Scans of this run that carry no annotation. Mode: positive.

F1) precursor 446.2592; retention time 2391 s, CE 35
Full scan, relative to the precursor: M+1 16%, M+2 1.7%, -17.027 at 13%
301.189[2%] | 411.315[1%] | 412.169[5%] | 430.247[100%]

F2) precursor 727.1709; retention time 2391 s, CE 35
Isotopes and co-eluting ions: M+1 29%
245.098[11%] | 317.147[33%] | 318.174[38%] | 319.260[17%] | 480.270[11%] | 481.199[20%] | 565.265[14%] | 566.179[31%] | 567.133[100%] | 606.458[9%]
647.194[9%] | 664.480[13%] | 685.366[82%] | 711.244[40%]

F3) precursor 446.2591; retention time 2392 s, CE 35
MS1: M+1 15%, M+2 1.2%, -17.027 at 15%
323.047[1%] | 411.077[4%] | 429.223[100%]

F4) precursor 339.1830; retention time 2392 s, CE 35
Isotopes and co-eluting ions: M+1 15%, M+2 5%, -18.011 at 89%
147.005[5%] | 199.035[6%] | 213.085[6%] | 235.206[8%] | 251.292[8%] | 255.875[8%] | 261.041[6%] | 278.965[13%] | 293.092[9%] | 297.201[11%]
303.074[8%] | 307.135[7%] | 311.235[15%] | 321.110[100%]

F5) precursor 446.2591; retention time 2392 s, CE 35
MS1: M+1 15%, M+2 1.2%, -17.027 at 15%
301.095[1%] | 324.139[1%] | 411.244[1%] | 412.236[4%] | 429.273[17%] | 430.192[100%]

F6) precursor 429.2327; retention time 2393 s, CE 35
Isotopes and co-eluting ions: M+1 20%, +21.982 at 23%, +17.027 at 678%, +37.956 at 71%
132.980[38%] | 146.981[16%] | 177.099[41%] | 191.035[42%] | 207.105[29%] | 221.083[18%] | 235.046[88%] | 279.127[32%] | 295.114[17%] | 323.246[66%]
341.168[36%] | 383.187[53%] | 385.237[22%] | 411.211[100%]

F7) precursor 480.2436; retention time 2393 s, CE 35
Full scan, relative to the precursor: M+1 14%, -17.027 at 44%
282.340[11%] | 294.984[13%] | 300.160[22%] | 300.946[24%] | 315.146[18%] | 318.062[23%] | 347.982[13%] | 359.043[57%] | 426.880[13%] | 434.464[14%]
435.739[16%] | 444.277[22%] | 462.274[100%] | 463.367[14%]

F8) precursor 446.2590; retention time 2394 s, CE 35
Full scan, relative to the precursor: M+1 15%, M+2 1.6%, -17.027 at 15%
301.202[1%] | 411.253[1%] | 412.202[5%] | 429.379[15%] | 430.257[100%]

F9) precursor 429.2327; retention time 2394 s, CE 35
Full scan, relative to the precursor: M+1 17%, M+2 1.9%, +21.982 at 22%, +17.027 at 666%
132.966[59%] | 146.997[26%] | 176.967[40%] | 190.946[62%] | 207.010[19%] | 221.097[21%] | 235.058[83%] | 279.053[37%] | 323.142[65%] | 327.228[24%]
341.159[36%] | 383.220[46%] | 385.144[23%] | 411.064[100%]

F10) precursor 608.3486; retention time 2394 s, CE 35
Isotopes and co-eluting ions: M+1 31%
177.089[1%] | 221.114[1%] | 265.139[2%] | 309.145[1%] | 341.260[2%] | 365.175[1%] | 385.194[2%] | 429.167[100%]

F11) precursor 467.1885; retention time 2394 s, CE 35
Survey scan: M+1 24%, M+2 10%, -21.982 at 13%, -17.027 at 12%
218.122[1%] | 305.095[1%] | 365.246[1%] | 409.314[100%] | 413.277[1%] | 431.114[1%] | 448.258[2%] | 449.153[2%]

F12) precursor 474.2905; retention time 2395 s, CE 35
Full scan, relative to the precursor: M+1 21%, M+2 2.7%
177.002[2%] | 191.031[2%] | 221.023[2%] | 235.089[5%] | 264.974[1%] | 279.060[3%] | 312.301[1%] | 323.088[4%] | 327.327[1%] | 341.211[2%]
383.199[3%] | 385.293[1%] | 411.274[8%] | 429.192[100%]

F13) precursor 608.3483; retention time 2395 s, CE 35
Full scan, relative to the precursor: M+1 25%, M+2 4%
221.131[1%] | 265.133[2%] | 309.205[1%] | 341.255[3%] | 385.290[2%] | 429.139[100%]

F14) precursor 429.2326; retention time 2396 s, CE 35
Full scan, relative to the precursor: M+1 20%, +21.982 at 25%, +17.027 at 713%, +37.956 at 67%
133.058[39%] | 147.013[25%] | 176.925[25%] | 190.936[35%] | 221.010[21%] | 235.066[68%] | 279.072[29%] | 295.130[15%] | 323.084[39%] | 327.265[15%]
341.127[23%] | 383.040[41%] | 385.321[20%] | 411.135[100%]

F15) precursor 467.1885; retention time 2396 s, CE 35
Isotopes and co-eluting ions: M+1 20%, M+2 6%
365.218[3%] | 409.206[100%] | 410.047[3%] | 448.222[3%] | 449.361[3%]

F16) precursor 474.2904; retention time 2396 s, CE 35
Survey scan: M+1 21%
177.097[2%] | 191.023[2%] | 221.084[2%] | 235.106[5%] | 265.077[1%] | 279.037[3%] | 323.110[5%] | 341.213[2%] | 383.240[3%] | 385.214[2%]
411.075[9%] | 429.153[100%]

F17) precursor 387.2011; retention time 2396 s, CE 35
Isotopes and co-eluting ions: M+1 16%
166.992[10%] | 176.878[6%] | 202.990[7%] | 207.106[10%] | 212.995[17%] | 225.138[13%] | 257.763[9%] | 314.716[9%] | 326.331[100%] | 327.406[26%]
329.352[44%] | 343.121[71%] | 352.133[8%] | 369.357[33%]

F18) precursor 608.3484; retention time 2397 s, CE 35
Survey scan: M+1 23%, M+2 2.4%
176.993[1%] | 221.077[2%] | 234.905[1%] | 265.022[2%] | 323.054[1%] | 341.224[3%] | 385.267[2%] | 429.202[100%]

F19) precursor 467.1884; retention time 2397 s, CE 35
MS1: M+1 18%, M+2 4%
365.215[2%] | 409.185[100%] | 410.164[1%] | 448.322[2%] | 449.185[2%]

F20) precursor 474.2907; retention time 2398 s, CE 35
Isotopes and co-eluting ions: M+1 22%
177.019[2%] | 190.990[2%] | 221.085[1%] | 235.059[5%] | 279.207[2%] | 312.257[1%] | 323.092[4%] | 327.258[2%] | 341.304[1%] | 367.110[1%]
383.204[3%] | 385.238[1%] | 411.189[10%] | 429.191[100%]

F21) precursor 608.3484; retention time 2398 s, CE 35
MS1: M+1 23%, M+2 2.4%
177.069[1%] | 265.035[1%] | 266.086[1%] | 341.197[3%] | 342.252[2%] | 385.124[2%] | 386.257[2%] | 429.257[38%] | 430.216[100%]

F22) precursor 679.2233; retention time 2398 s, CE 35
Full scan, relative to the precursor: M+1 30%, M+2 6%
217.225[5%] | 219.124[5%] | 251.145[10%] | 279.311[6%] | 280.310[4%] | 291.194[8%] | 311.203[91%] | 323.200[100%] | 327.111[5%] | 341.192[21%]
413.321[4%] | 647.389[5%] | 660.191[13%] | 661.375[23%]

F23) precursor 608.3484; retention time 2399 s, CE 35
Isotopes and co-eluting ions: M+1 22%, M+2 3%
234.891[1%] | 265.005[1%] | 266.089[1%] | 323.928[1%] | 341.039[2%] | 342.260[2%] | 386.349[2%] | 429.182[33%] | 430.219[100%]

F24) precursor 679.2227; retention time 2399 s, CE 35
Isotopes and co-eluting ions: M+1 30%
219.098[6%] | 251.179[16%] | 259.285[5%] | 279.098[15%] | 291.186[18%] | 311.156[100%] | 323.196[92%] | 341.144[20%] | 514.567[6%] | 517.271[13%]
554.913[5%] | 643.253[5%] | 660.133[27%] | 661.253[28%]

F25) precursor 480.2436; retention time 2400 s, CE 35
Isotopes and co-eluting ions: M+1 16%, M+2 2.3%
205.082[5%] | 282.872[8%] | 294.903[15%] | 300.049[8%] | 318.196[9%] | 340.963[12%] | 359.120[58%] | 379.188[19%] | 380.246[100%] | 434.843[5%]
436.197[6%] | 462.253[45%] | 463.424[7%] | 471.089[11%]

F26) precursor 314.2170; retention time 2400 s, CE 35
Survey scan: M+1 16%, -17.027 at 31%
286.238[2%] | 297.056[100%]

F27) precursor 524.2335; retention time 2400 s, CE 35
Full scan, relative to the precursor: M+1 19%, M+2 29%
151.016[69%] | 343.059[14%] | 344.140[13%] | 347.279[17%] | 361.399[30%] | 362.214[75%] | 363.302[11%] | 456.222[11%] | 458.304[14%] | 488.165[36%]
489.243[17%] | 494.165[22%] | 506.395[100%] | 507.279[58%]

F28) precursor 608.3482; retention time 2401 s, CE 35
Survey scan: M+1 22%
177.117[1%] | 264.944[1%] | 309.138[1%] | 341.146[2%] | 342.236[2%] | 385.286[1%] | 386.312[2%] | 412.033[1%] | 429.345[49%] | 430.219[100%]

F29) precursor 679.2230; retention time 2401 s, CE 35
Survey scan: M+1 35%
217.202[5%] | 218.982[7%] | 231.141[5%] | 251.104[9%] | 279.289[8%] | 291.084[18%] | 311.217[94%] | 323.119[100%] | 341.039[25%] | 429.353[7%]
489.062[5%] | 554.830[4%] | 660.178[13%] | 661.203[26%]

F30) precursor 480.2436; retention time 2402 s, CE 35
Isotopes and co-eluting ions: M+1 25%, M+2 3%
193.046[8%] | 244.246[4%] | 294.941[11%] | 300.215[5%] | 301.280[5%] | 318.228[9%] | 341.158[13%] | 349.890[4%] | 359.056[50%] | 379.161[27%]
380.293[100%] | 434.090[4%] | 444.394[4%] | 462.352[35%]

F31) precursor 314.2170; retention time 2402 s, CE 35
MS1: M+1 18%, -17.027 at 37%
286.443[1%] | 297.124[100%]

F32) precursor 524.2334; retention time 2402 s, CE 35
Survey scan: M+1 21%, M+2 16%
151.035[100%] | 206.154[20%] | 321.148[11%] | 338.902[14%] | 362.161[29%] | 363.365[9%] | 370.191[13%] | 468.359[9%] | 485.270[14%] | 488.220[15%]
489.120[22%] | 505.616[30%] | 506.439[89%] | 507.212[16%]

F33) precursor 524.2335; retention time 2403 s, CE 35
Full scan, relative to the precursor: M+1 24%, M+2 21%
150.975[66%] | 205.846[12%] | 213.073[8%] | 258.137[11%] | 320.893[10%] | 362.290[36%] | 368.146[10%] | 370.028[11%] | 419.445[11%] | 420.246[7%]
478.429[10%] | 489.446[14%] | 506.149[100%] | 507.050[15%]

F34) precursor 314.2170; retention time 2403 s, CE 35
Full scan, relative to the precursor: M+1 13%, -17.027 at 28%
286.386[2%] | 297.145[100%]

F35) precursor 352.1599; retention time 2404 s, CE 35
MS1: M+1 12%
198.238[19%] | 231.155[18%] | 242.279[18%] | 248.947[43%] | 261.120[16%] | 265.322[23%] | 269.290[27%] | 278.065[21%] | 283.869[26%] | 307.122[30%]
308.285[30%] | 324.005[15%] | 333.981[100%] | 334.740[27%]

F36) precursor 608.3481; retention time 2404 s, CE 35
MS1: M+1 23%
177.007[1%] | 235.174[1%] | 264.931[2%] | 265.837[2%] | 279.922[1%] | 309.311[2%] | 341.093[2%] | 342.030[1%] | 343.158[3%] | 429.093[28%]
430.331[52%] | 431.338[100%] | 448.346[2%] | 592.267[3%]

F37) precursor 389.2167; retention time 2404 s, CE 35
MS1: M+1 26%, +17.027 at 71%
127.115[9%] | 226.876[38%] | 267.055[20%] | 301.114[12%] | 318.100[16%] | 319.107[8%] | 322.971[8%] | 345.319[28%] | 347.037[15%] | 348.283[15%]
356.975[63%] | 371.252[100%] | 372.346[22%] | 374.392[20%]

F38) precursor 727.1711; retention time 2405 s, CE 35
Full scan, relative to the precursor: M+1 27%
302.158[3%] | 317.162[97%] | 359.245[9%] | 460.350[2%] | 461.079[3%] | 479.042[60%] | 521.094[3%] | 547.094[9%] | 565.115[100%] | 640.731[3%]
673.117[3%] | 682.226[2%] | 708.147[6%] | 709.163[6%]

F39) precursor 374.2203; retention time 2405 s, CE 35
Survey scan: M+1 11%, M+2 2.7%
203.118[27%] | 212.135[31%] | 314.201[42%] | 315.342[38%] | 317.150[73%] | 328.270[24%] | 330.282[65%] | 332.982[41%] | 342.397[38%] | 345.212[27%]
346.025[35%] | 347.278[56%] | 356.330[86%] | 365.264[100%]

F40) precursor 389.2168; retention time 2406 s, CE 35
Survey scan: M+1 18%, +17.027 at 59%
199.181[8%] | 207.123[12%] | 227.135[36%] | 239.187[8%] | 302.280[10%] | 314.147[14%] | 343.247[27%] | 345.276[14%] | 346.226[8%] | 347.942[12%]
362.193[13%] | 371.147[100%] | 372.212[16%] | 380.465[13%]

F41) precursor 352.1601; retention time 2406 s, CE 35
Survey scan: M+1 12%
142.059[15%] | 167.806[7%] | 243.132[9%] | 248.894[100%] | 250.203[10%] | 253.736[9%] | 284.213[20%] | 287.315[7%] | 308.379[10%] | 321.388[13%]
325.272[12%] | 334.392[90%] | 337.279[16%] | 338.668[13%]

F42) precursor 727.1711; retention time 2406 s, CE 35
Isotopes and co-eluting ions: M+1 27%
300.364[9%] | 317.148[81%] | 318.200[56%] | 359.119[10%] | 462.531[13%] | 479.087[53%] | 480.137[52%] | 565.209[38%] | 566.283[100%] | 605.090[27%]
683.389[24%] | 684.547[16%] | 709.420[38%] | 710.278[46%]

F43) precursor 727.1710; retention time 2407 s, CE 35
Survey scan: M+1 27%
302.119[3%] | 317.151[92%] | 359.181[9%] | 461.167[4%] | 479.026[66%] | 503.092[3%] | 521.178[3%] | 546.880[4%] | 565.143[100%] | 605.104[3%]
683.426[5%] | 701.887[3%] | 708.480[8%] | 709.395[6%]

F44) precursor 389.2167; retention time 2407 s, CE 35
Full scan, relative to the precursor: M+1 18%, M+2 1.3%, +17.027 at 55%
126.834[28%] | 227.126[87%] | 252.969[17%] | 285.221[49%] | 320.960[34%] | 323.206[16%] | 328.930[29%] | 329.982[15%] | 339.365[17%] | 347.094[20%]
357.075[44%] | 362.119[21%] | 371.181[100%] | 372.076[25%]

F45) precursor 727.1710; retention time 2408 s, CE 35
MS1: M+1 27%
317.116[63%] | 318.079[71%] | 357.140[14%] | 433.283[9%] | 462.233[13%] | 479.207[21%] | 480.078[26%] | 548.167[19%] | 565.192[41%] | 566.105[100%]
683.347[34%] | 684.285[14%] | 709.339[11%] | 709.944[15%]

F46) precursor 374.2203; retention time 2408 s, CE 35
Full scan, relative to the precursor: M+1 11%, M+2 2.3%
233.123[30%] | 261.144[37%] | 269.974[59%] | 287.096[38%] | 312.093[59%] | 313.381[55%] | 314.274[41%] | 345.335[27%] | 346.670[100%] | 347.415[38%]
355.306[28%] | 356.397[77%] | 357.311[27%] | 364.909[66%]

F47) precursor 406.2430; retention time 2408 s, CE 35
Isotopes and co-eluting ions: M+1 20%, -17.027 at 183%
168.209[8%] | 244.272[9%] | 247.185[12%] | 262.154[16%] | 274.967[8%] | 285.322[10%] | 317.142[17%] | 325.354[29%] | 360.400[16%] | 377.418[9%]
379.145[17%] | 387.232[15%] | 388.278[100%] | 396.796[14%]

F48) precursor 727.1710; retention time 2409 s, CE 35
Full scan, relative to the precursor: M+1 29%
302.078[2%] | 317.123[70%] | 359.142[4%] | 425.256[2%] | 433.392[2%] | 461.077[4%] | 479.120[48%] | 521.207[2%] | 547.159[7%] | 565.084[100%]
606.746[2%] | 683.205[5%] | 708.277[3%] | 709.155[7%]

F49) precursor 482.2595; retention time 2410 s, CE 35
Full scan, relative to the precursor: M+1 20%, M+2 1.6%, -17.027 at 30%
137.027[10%] | 235.037[9%] | 302.107[18%] | 303.189[8%] | 311.128[8%] | 326.760[8%] | 331.106[10%] | 341.159[51%] | 358.883[100%] | 361.011[9%]
446.213[17%] | 447.237[10%] | 464.273[66%] | 465.187[24%]

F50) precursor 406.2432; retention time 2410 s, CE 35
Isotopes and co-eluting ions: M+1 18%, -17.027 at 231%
145.830[48%] | 168.017[27%] | 196.106[25%] | 227.009[31%] | 271.232[61%] | 283.101[51%] | 319.329[43%] | 349.312[65%] | 362.284[29%] | 374.933[80%]
387.924[60%] | 389.047[100%] | 392.259[29%] | 397.191[27%]

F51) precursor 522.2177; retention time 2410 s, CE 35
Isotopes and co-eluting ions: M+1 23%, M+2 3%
168.837[12%] | 256.241[17%] | 307.316[15%] | 319.154[14%] | 338.994[17%] | 342.336[30%] | 342.980[15%] | 346.081[36%] | 360.290[41%] | 468.662[27%]
477.264[13%] | 486.537[19%] | 490.160[22%] | 504.395[100%]

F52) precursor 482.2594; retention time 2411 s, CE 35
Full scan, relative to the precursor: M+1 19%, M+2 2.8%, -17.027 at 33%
137.143[10%] | 193.041[20%] | 235.040[10%] | 311.230[10%] | 316.259[12%] | 323.276[19%] | 332.655[10%] | 341.192[43%] | 359.092[100%] | 437.385[11%]
438.157[11%] | 446.290[20%] | 464.212[55%] | 465.029[23%]

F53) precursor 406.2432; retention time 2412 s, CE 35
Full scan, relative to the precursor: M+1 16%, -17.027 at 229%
150.890[10%] | 183.912[12%] | 207.169[10%] | 227.940[19%] | 271.008[15%] | 315.849[39%] | 352.302[15%] | 362.231[25%] | 378.305[12%] | 379.307[31%]
386.438[19%] | 388.202[100%] | 389.304[48%] | 392.275[14%]

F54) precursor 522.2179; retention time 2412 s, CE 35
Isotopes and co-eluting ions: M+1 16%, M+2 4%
163.088[80%] | 165.153[22%] | 228.150[39%] | 274.295[36%] | 338.009[25%] | 342.256[40%] | 346.258[100%] | 359.338[23%] | 374.069[22%] | 390.313[27%]
395.374[21%] | 462.397[51%] | 504.230[92%] | 505.475[61%]

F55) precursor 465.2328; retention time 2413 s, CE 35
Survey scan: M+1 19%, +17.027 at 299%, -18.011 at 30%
294.871[3%] | 303.225[13%] | 315.149[10%] | 319.384[16%] | 332.338[6%] | 381.027[9%] | 407.160[5%] | 417.485[3%] | 420.352[3%] | 429.083[12%]
437.260[6%] | 447.266[100%] | 448.231[6%] | 456.514[6%]

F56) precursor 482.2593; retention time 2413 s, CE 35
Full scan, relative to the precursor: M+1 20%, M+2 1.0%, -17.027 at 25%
285.134[15%] | 291.144[12%] | 302.070[27%] | 310.995[21%] | 332.826[28%] | 334.081[17%] | 341.110[48%] | 359.063[53%] | 420.361[13%] | 421.322[11%]
446.263[56%] | 455.181[10%] | 464.279[100%] | 465.129[20%]

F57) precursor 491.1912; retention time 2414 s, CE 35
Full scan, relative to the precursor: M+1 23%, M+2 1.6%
161.035[67%] | 163.099[100%] | 174.990[14%] | 187.125[21%] | 217.123[22%] | 291.129[20%] | 311.067[61%] | 323.175[81%] | 341.153[35%] | 425.190[13%]
437.186[17%] | 443.201[14%] | 455.044[43%] | 473.232[46%]

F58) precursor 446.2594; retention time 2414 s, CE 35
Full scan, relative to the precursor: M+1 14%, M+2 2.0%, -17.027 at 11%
323.114[1%] | 411.180[4%] | 429.162[100%]

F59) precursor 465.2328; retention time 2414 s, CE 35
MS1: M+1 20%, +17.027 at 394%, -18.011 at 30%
194.214[7%] | 270.930[7%] | 284.807[9%] | 302.139[16%] | 303.108[35%] | 311.038[9%] | 315.249[18%] | 319.345[38%] | 353.173[17%] | 381.184[16%]
411.215[10%] | 429.157[26%] | 447.268[100%] | 447.977[9%]

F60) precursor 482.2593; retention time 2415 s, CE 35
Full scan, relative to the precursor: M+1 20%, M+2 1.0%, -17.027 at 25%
303.007[1%] | 321.086[3%] | 359.775[1%] | 411.433[1%] | 429.279[1%] | 447.207[41%] | 465.197[100%]

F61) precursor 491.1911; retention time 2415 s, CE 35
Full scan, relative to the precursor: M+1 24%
161.022[60%] | 163.044[100%] | 187.111[13%] | 217.086[21%] | 291.101[14%] | 301.142[17%] | 311.087[83%] | 319.051[14%] | 323.222[86%] | 329.198[14%]
341.105[46%] | 437.129[22%] | 455.142[47%] | 473.176[58%]

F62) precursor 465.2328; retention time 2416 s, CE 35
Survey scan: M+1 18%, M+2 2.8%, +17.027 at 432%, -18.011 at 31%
241.071[4%] | 252.871[3%] | 297.207[4%] | 301.152[5%] | 303.244[23%] | 315.240[13%] | 336.059[5%] | 391.800[3%] | 406.228[3%] | 411.327[9%]
421.351[9%] | 429.224[21%] | 447.341[100%] | 456.830[3%]

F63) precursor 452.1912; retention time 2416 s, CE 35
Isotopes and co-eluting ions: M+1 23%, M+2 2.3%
144.032[11%] | 252.215[2%] | 270.180[32%] | 288.151[100%] | 306.181[6%] | 390.237[2%] | 393.275[4%] | 394.382[1%] | 408.235[6%]

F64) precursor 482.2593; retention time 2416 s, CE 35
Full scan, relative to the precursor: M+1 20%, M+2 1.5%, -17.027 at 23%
321.013[3%] | 335.130[3%] | 360.079[1%] | 407.998[1%] | 429.091[2%] | 447.268[37%] | 465.180[100%] | 466.053[1%]

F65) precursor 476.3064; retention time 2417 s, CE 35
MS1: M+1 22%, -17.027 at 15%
353.208[1%] | 459.215[100%]

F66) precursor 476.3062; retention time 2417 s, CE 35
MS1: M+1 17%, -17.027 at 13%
353.189[1%] | 459.230[100%]

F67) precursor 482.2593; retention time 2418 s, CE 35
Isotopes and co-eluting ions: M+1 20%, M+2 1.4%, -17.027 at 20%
303.275[1%] | 315.189[1%] | 321.216[2%] | 335.176[3%] | 447.289[35%] | 465.167[100%]

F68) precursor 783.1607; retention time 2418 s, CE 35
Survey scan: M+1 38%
287.179[21%] | 329.137[4%] | 353.128[2%] | 395.203[2%] | 449.078[2%] | 498.995[1%] | 517.154[8%] | 535.138[100%] | 559.248[4%] | 577.205[7%]
625.123[1%] | 747.179[3%] | 764.084[2%] | 765.102[7%]

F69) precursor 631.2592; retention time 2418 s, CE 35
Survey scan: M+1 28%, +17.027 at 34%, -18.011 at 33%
256.019[5%] | 408.182[5%] | 455.264[5%] | 469.186[14%] | 470.403[5%] | 541.823[5%] | 569.095[7%] | 577.228[6%] | 582.962[5%] | 587.275[26%]
595.343[8%] | 599.498[5%] | 613.242[100%] | 618.787[4%]

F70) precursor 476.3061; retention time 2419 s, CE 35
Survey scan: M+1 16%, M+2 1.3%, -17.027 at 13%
371.280[1%] | 459.184[100%]

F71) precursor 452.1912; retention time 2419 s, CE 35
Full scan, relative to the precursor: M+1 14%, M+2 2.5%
144.119[12%] | 252.179[2%] | 270.147[32%] | 288.177[100%] | 306.219[5%] | 390.302[3%] | 393.324[2%] | 408.303[6%]

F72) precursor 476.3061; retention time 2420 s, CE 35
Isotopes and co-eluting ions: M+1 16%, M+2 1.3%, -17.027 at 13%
442.120[1%] | 459.252[38%] | 460.258[100%]

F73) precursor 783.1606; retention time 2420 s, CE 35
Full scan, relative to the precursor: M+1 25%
287.172[21%] | 329.136[5%] | 353.178[2%] | 395.142[3%] | 449.047[2%] | 517.105[10%] | 535.134[100%] | 559.240[8%] | 577.173[5%] | 583.072[2%]
625.222[2%] | 747.045[5%] | 764.304[4%] | 765.159[7%]

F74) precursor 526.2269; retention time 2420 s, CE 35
169.220[20%] | 222.275[19%] | 226.817[29%] | 313.196[17%] | 320.684[26%] | 341.140[61%] | 351.236[17%] | 364.265[48%] | 446.140[44%] | 483.328[17%]
490.336[75%] | 491.237[30%] | 508.198[100%] | 509.203[36%]

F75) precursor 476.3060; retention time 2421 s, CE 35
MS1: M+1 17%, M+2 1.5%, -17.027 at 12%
460.134[100%]

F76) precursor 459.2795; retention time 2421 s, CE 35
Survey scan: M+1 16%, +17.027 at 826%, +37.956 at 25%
133.043[62%] | 175.128[10%] | 176.988[100%] | 221.079[50%] | 239.226[9%] | 265.073[35%] | 283.175[13%] | 309.160[29%] | 327.257[19%] | 353.054[22%]
371.258[54%] | 397.228[8%] | 415.198[74%] | 441.208[24%]

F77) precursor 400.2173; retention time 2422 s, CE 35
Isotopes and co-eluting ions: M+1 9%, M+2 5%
133.093[20%] | 138.055[12%] | 189.136[13%] | 220.144[20%] | 272.023[14%] | 277.911[30%] | 295.778[20%] | 318.713[17%] | 339.215[19%] | 359.361[14%]
366.333[18%] | 373.161[43%] | 382.105[100%] | 385.333[19%]

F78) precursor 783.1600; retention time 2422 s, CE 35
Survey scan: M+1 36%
287.146[26%] | 329.116[4%] | 353.229[2%] | 395.159[2%] | 499.196[3%] | 517.136[9%] | 535.159[100%] | 541.216[1%] | 559.164[7%] | 577.144[4%]
620.390[1%] | 746.942[4%] | 764.113[3%] | 765.226[8%]

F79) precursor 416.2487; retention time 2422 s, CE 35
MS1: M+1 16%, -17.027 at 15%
134.040[8%] | 216.124[100%] | 254.013[6%] | 287.180[13%] | 298.201[5%] | 335.050[6%] | 340.193[4%] | 354.407[6%] | 372.120[6%] | 379.956[16%]
389.447[6%] | 397.146[32%] | 398.324[19%] | 399.212[9%]

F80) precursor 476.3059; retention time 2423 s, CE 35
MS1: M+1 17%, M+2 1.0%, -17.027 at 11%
460.085[100%]

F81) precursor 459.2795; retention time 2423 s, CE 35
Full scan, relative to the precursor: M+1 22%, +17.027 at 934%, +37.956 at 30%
133.038[61%] | 176.965[100%] | 221.085[41%] | 223.092[11%] | 265.176[45%] | 283.269[18%] | 309.167[29%] | 327.245[24%] | 352.984[27%] | 371.252[62%]
397.328[14%] | 415.174[55%] | 436.762[14%] | 441.177[21%]

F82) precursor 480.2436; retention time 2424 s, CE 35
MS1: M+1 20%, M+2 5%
169.122[5%] | 255.034[10%] | 258.813[13%] | 295.100[7%] | 318.126[7%] | 367.320[9%] | 379.423[4%] | 380.202[11%] | 408.419[3%] | 426.276[5%]
437.296[7%] | 462.207[100%] | 463.310[34%] | 466.534[5%]

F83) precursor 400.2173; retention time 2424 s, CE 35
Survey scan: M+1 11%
222.102[29%] | 249.181[43%] | 260.323[19%] | 265.192[33%] | 299.966[25%] | 314.303[50%] | 340.222[100%] | 341.132[46%] | 354.076[22%] | 356.178[44%]
357.297[22%] | 372.299[33%] | 381.234[15%] | 382.257[82%]

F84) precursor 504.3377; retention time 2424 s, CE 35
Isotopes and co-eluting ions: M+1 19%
177.094[4%] | 221.110[3%] | 265.104[2%] | 309.078[2%] | 353.102[2%] | 371.284[4%] | 415.246[3%] | 441.292[1%] | 459.193[100%]

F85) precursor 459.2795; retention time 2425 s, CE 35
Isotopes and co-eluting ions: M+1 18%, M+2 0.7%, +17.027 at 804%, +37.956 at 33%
133.034[77%] | 177.085[100%] | 221.033[37%] | 223.229[8%] | 239.222[5%] | 265.062[37%] | 283.263[15%] | 308.985[17%] | 327.287[18%] | 353.082[24%]
371.249[40%] | 396.979[6%] | 415.294[55%] | 441.197[23%]

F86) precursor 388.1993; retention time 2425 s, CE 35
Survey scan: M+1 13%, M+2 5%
226.174[21%] | 239.984[23%] | 289.689[25%] | 291.990[21%] | 299.164[23%] | 311.233[21%] | 327.219[100%] | 328.062[37%] | 341.725[79%] | 345.043[36%]
370.102[62%] | 371.017[33%] | 374.178[25%] | 379.814[25%]

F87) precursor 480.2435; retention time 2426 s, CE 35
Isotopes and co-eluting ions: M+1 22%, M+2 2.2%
259.038[10%] | 294.996[21%] | 299.137[6%] | 318.238[10%] | 359.299[5%] | 365.153[5%] | 367.236[21%] | 379.295[4%] | 437.241[7%] | 444.322[6%]
455.968[8%] | 462.226[100%] | 463.439[65%] | 470.822[5%]

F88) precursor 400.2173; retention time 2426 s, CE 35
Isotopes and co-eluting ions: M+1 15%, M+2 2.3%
212.229[23%] | 224.890[13%] | 231.182[15%] | 260.272[19%] | 279.156[16%] | 311.269[24%] | 314.100[30%] | 326.252[23%] | 329.199[16%] | 340.331[100%]
354.760[21%] | 356.234[26%] | 368.146[22%] | 382.116[65%]

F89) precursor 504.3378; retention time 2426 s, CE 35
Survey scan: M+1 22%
176.980[4%] | 221.006[3%] | 265.115[3%] | 309.077[3%] | 353.222[2%] | 371.230[3%] | 415.247[3%] | 441.142[2%] | 459.238[100%] | 486.074[1%]

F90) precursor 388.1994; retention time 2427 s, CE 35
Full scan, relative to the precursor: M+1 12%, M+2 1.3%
226.268[27%] | 297.050[24%] | 312.318[30%] | 320.140[30%] | 322.833[28%] | 325.282[27%] | 327.320[100%] | 327.921[31%] | 338.979[31%] | 344.993[21%]
364.288[27%] | 370.334[61%] | 371.340[53%] | 373.122[41%]

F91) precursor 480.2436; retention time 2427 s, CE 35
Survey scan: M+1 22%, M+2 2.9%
279.031[6%] | 295.094[10%] | 318.257[8%] | 366.394[9%] | 367.150[8%] | 376.809[7%] | 378.987[6%] | 398.968[9%] | 426.683[6%] | 436.517[14%]
437.428[15%] | 461.328[19%] | 462.381[100%] | 463.266[38%]

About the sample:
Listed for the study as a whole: Petroselinum crispum, blank sample
Instrument: LTQ-FT (Thermo Fisher Scientific)
Sample: treatment: greenhouse grown, 34S labeled; cultivar: Paramount; tissue: shoot; organism: Petroselinum crispum
Title: LC-MS analysis of parsley
Repository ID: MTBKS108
